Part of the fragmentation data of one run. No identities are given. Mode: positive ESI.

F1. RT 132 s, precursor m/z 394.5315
> 20 %	110.072, 223.156, 148.061, 130.049, 251.150, 240.138, 235.092, 361.205
5–20 %	84.044, 138.065, 178.135, 102.053, 242.147, 83.057, 302.174, 152.066, 344.179, 379.207, 156.079, 195.111, 227.066, 224.160

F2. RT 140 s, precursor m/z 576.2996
> 20 %	314.169, 245.130, 217.124, 576.294, 315.180
5–20 %	428.216, 213.126, 331.164, 363.178, 350.208, 266.127, 110.070, 218.122, 201.090, 574.317, 419.717, 252.144, 501.236, 148.066, 203.106, 213.083, 573.315

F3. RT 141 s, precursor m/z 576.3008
> 20 %	314.172, 217.119
5–20 %	315.176, 266.124, 573.314, 576.296, 500.234, 363.178, 428.216, 419.718
≤ 5 %	235.116, 245.126, 249.097, 155.096, 296.161, 211.145, 331.157

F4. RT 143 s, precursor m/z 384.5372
> 20 %	110.071, 266.125, 235.118, 155.093, 217.118, 363.178, 183.148, 101.071, 249.099, 84.044, 286.175
5–20 %	211.144, 207.124, 267.126, 296.163, 259.135, 345.171, 199.107, 181.097, 197.127, 221.102, 166.061

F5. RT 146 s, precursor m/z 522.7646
> 20 %	332.145, 242.151, 472.240, 235.094, 148.060, 185.092
5–20 %	86.097, 131.119, 314.136, 333.150, 240.139, 130.052, 129.102, 484.206, 473.234, 245.078, 344.143, 243.153, 501.227, 157.099, 217.117, 214.155

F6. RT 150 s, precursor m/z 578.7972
> 20 %	217.119, 314.171
5–20 %	218.125, 226.120, 315.173, 229.153, 266.125, 199.103, 428.206, 576.302, 429.213, 332.122, 244.132, 577.293, 575.288, 354.179, 227.121, 148.062, 350.145, 573.318, 302.169, 120.046

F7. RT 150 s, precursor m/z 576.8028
> 20 %	217.118, 245.127, 428.218, 575.279, 314.168
5–20 %	218.120, 331.165, 229.158, 246.132, 315.168, 469.205, 337.149, 241.123, 247.142, 354.180, 429.206, 120.079, 226.118, 302.170, 260.073, 129.101, 358.160

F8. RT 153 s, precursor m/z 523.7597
> 20 %	314.169, 217.119
5–20 %	129.103, 315.169, 244.093, 218.115, 211.142, 235.115, 244.120, 227.117, 486.235, 157.060, 120.070, 245.109, 330.210, 257.083, 296.152, 311.119, 351.201, 516.268, 265.120, 443.202

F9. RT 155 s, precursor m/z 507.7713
> 20 %	314.172, 217.118, 474.219, 476.257
5–20 %	244.130, 235.118, 363.176, 266.121, 315.175, 110.071, 491.236, 346.151, 218.121, 209.093, 473.232, 183.145, 195.111, 244.170, 233.054, 237.117, 296.160, 169.133

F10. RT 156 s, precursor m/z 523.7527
> 20 %	217.119, 314.171
5–20 %	218.120, 315.172, 244.091, 244.130, 129.103, 133.061, 245.116, 226.086, 199.107
≤ 5 %	110.069, 227.068, 120.065, 213.124, 129.063, 189.126, 215.139

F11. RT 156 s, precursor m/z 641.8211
> 20 %	314.171, 315.173
5–20 %	397.164, 217.118, 269.108, 573.318, 244.128, 270.100, 641.813, 252.068, 218.121, 364.175
≤ 5 %	399.152, 524.323, 363.171, 195.112, 533.776, 241.117, 199.105, 603.733, 147.078, 185.084

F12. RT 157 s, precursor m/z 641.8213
> 20 %	314.171
5–20 %	217.120, 397.170, 269.104, 315.169, 296.160, 641.815, 270.109, 313.190
≤ 5 %	524.316, 573.312, 286.153, 363.174, 316.175, 332.149, 620.261, 166.065, 496.288, 639.288, 216.134, 235.114, 195.113

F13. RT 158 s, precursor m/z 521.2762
> 20 %	217.117, 245.113, 229.119, 201.124
5–20 %	314.174, 244.129, 218.121, 129.100, 199.105, 244.093, 443.208, 490.280, 231.100, 198.092, 183.117, 246.114, 133.061, 358.155, 219.122
≤ 5 %	259.094, 296.166, 242.188

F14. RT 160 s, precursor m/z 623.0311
> 20 %	623.033, 540.008, 477.988, 558.018
5–20 %	475.996, 455.988, 393.970, 415.971, 413.978, 541.011, 289.943, 457.986, 437.201, 331.960, 185.090, 478.988, 559.022
≤ 5 %	352.948, 351.963

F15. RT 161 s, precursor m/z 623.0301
> 20 %	623.032, 540.006, 477.991, 558.018, 393.971, 475.993
5–20 %	455.984, 415.975, 541.008, 413.979, 289.943, 331.957, 351.960, 457.988, 291.938, 478.990, 185.093, 373.965
≤ 5 %	352.949, 559.018, 332.938, 269.937

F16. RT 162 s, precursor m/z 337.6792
> 20 %	244.128, 233.128, 147.076, 143.119, 136.074, 227.104
5–20 %	130.050, 84.044, 261.121, 234.133, 245.131, 110.070, 148.081, 209.096, 268.166, 84.080, 126.091, 183.151, 175.122, 262.120, 120.080
≤ 5 %	120.053

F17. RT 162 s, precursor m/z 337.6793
> 20 %	244.129, 143.118, 147.076, 233.129, 130.050, 136.076, 227.101, 245.131, 261.125
5–20 %	198.123, 144.121, 234.130, 217.131, 148.079, 131.053, 137.081, 171.108, 226.120, 199.106
≤ 5 %	197.128, 86.097, 109.077

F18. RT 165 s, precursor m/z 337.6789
> 20 %	244.129, 147.076, 143.118, 233.128, 227.103, 136.075
5–20 %	130.050, 261.123, 245.131, 234.130, 262.128
≤ 5 %	144.119, 148.080, 171.113, 84.044, 115.085, 268.166, 228.106

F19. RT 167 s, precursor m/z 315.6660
> 20 %	272.135, 129.103, 273.139, 120.081
5–20 %	200.152, 213.091, 227.108, 241.129, 240.137, 255.109, 84.043, 258.159, 222.128, 139.088, 130.048, 153.051, 112.086, 309.192, 229.155, 140.124, 195.076, 183.125

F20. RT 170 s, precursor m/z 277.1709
> 20 %	211.144, 183.149, 147.075, 130.050, 169.136, 244.128, 84.043, 197.128
5–20 %	212.146, 227.102, 184.153, 264.207, 86.096, 151.121, 198.123, 195.149, 137.071, 165.139, 167.151, 126.056, 108.045, 194.139

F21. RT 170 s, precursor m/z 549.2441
> 20 %	244.129, 229.155
5–20 %	211.144, 241.083, 369.140, 183.149, 230.157, 258.108, 501.194, 215.139, 310.213
≤ 5 %	483.185, 197.129, 493.263, 343.196, 440.247, 213.087, 463.255, 373.135, 227.104, 147.078, 500.213

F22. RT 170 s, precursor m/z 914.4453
> 20 %	914.446, 698.333
5–20 %	670.342, 699.347, 585.246, 344.189, 438.194
≤ 5 %	700.329, 671.344, 468.254, 129.103, 330.199, 420.179, 579.293, 680.332, 912.312, 553.346, 795.394, 326.194, 133.059, 424.129, 327.157

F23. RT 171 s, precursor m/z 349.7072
> 20 %	183.150, 217.119, 211.147, 143.121
5–20 %	215.138, 181.107, 184.158, 199.107, 257.118, 84.043, 86.098, 213.116, 209.107, 227.120, 201.124, 234.142, 127.084, 110.068, 178.068, 171.113, 196.112, 312.192

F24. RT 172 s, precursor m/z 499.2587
> 20 %	217.118, 314.171, 474.210
5–20 %	346.155, 475.216, 363.177, 315.174, 446.214, 199.109, 296.160, 218.121, 266.124, 110.072, 129.104
≤ 5 %	126.054, 229.156, 181.096, 195.111, 364.182, 211.141, 447.221, 302.154

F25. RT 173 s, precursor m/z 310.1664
> 20 %	244.165, 147.112, 217.133, 120.080, 129.101, 130.086, 104.054
5–20 %	226.153, 218.136, 245.169, 245.132, 300.172, 84.078, 148.118, 115.086, 181.097
≤ 5 %	201.113, 116.070, 103.053, 227.140, 199.115, 272.149

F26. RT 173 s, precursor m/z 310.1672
> 20 %	244.166, 147.113, 217.135, 120.080, 104.052, 130.086
5–20 %	129.102, 84.081, 226.154, 245.132, 245.166, 300.173, 218.139, 148.115, 209.132, 110.069, 301.175
≤ 5 %	251.121, 121.084, 227.151, 181.091, 153.103

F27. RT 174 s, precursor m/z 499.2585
> 20 %	314.171, 217.118, 474.208
5–20 %	346.151, 363.177, 475.210, 446.214, 315.175, 296.162, 266.122, 218.122, 199.110, 195.111, 447.214
≤ 5 %	126.056, 364.182, 110.072, 347.155, 316.176, 318.155, 297.164

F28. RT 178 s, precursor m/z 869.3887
> 20 %	522.218, 635.300, 324.157, 437.239, 671.331, 523.221, 670.348, 296.124, 607.304, 636.308
5–20 %	393.179, 348.188, 672.324, 551.284, 227.103, 494.229, 296.161, 574.267, 325.157, 365.182, 347.191, 349.183

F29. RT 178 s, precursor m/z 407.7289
> 20 %	217.118, 183.148, 211.144, 215.137, 187.070, 199.109, 244.130, 159.075, 312.192
5–20 %	359.189, 318.165, 321.181, 294.180, 291.170, 263.176, 311.196, 329.208, 169.132, 286.135, 195.110, 139.121, 355.196

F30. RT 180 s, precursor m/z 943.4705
> 20 %	730.359, 943.472, 731.360, 709.382, 397.210, 610.317
5–20 %	284.123, 625.322, 496.274, 398.208, 285.127, 311.174, 710.383, 214.115, 838.432, 230.112, 497.236, 839.447
≤ 5 %	447.240, 711.400, 611.323, 369.217

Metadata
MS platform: maXis
Treatment: Chenodeoxycholic acid
Setting: bioreactor
Time: 12 h
Dataset: Bile Acid Bioreactor Samples
Accession: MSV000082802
